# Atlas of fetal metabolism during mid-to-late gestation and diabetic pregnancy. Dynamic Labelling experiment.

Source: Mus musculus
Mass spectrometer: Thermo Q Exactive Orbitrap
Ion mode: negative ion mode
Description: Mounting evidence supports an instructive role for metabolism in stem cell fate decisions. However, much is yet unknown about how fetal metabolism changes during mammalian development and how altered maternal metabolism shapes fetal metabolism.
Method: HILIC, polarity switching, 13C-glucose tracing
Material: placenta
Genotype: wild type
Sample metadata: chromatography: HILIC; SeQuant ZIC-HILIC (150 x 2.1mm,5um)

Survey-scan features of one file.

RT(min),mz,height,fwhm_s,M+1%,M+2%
14.00,238.9281,1.3e4,189,-,-
14.00,292.1911,8.6e3,72,-,-
14.00,386.8458,7.7e3,33,-,-
14.05,400.8665,8.2e4,172,-,-
14.05,286.8896,1.4e4,56,-,-
14.05,417.1785,1.1e4,53,-,-
14.05,253.9053,1.1e4,105,-,-
14.05,196.0640,9.8e3,26,-,-
14.05,290.9014,8.8e3,30,-,-
14.05,248.0533,7.5e3,30,-,-
14.11,360.8868,1.6e4,268,-,-
14.11,139.9367,1.5e4,663,-,-
14.11,180.9249,1.3e4,53,-,-
14.11,101.9795,1.0e4,26,-,-
14.11,330.8941,7.7e3,23,-,-
14.11,236.1237,6.8e3,33,-,-
14.16,136.8902,1.5e4,53,-,-
14.16,253.0855,1.1e4,265,-,-
14.16,149.0594,9.9e3,335,-,-
14.16,111.9360,9.6e3,53,-,-
14.16,336.8984,7.5e3,23,-,-
14.22,368.8824,7.5e3,26,-,-
14.27,208.9334,1.2e4,66,-,-
14.27,499.9196,1.0e4,205,-,-
14.27,281.1498,8.5e3,50,-,-
14.33,523.9376,1.7e4,185,-,-
14.33,127.0135,8.4e3,59,-,-
14.33,215.0551,8.0e3,56,-,-
14.33,269.1023,6.8e3,59,-,-
14.38,150.0005,1.1e4,555,-,-
14.44,244.1654,2.3e4,20,-,-
14.44,146.9646,1.9e4,166,-,-
14.44,220.9174,1.2e4,132,-,-
14.44,388.8905,7.7e3,33,-,-
14.50,249.0935,2.8e4,20,-,-
14.50,170.0921,2.0e4,20,-,-
14.50,355.0575,1.4e4,16,-,-
14.50,426.9742,8.9e3,69,-,-
14.50,159.1013,7.4e3,37,-,-
14.50,286.9241,7.2e3,27,-,-
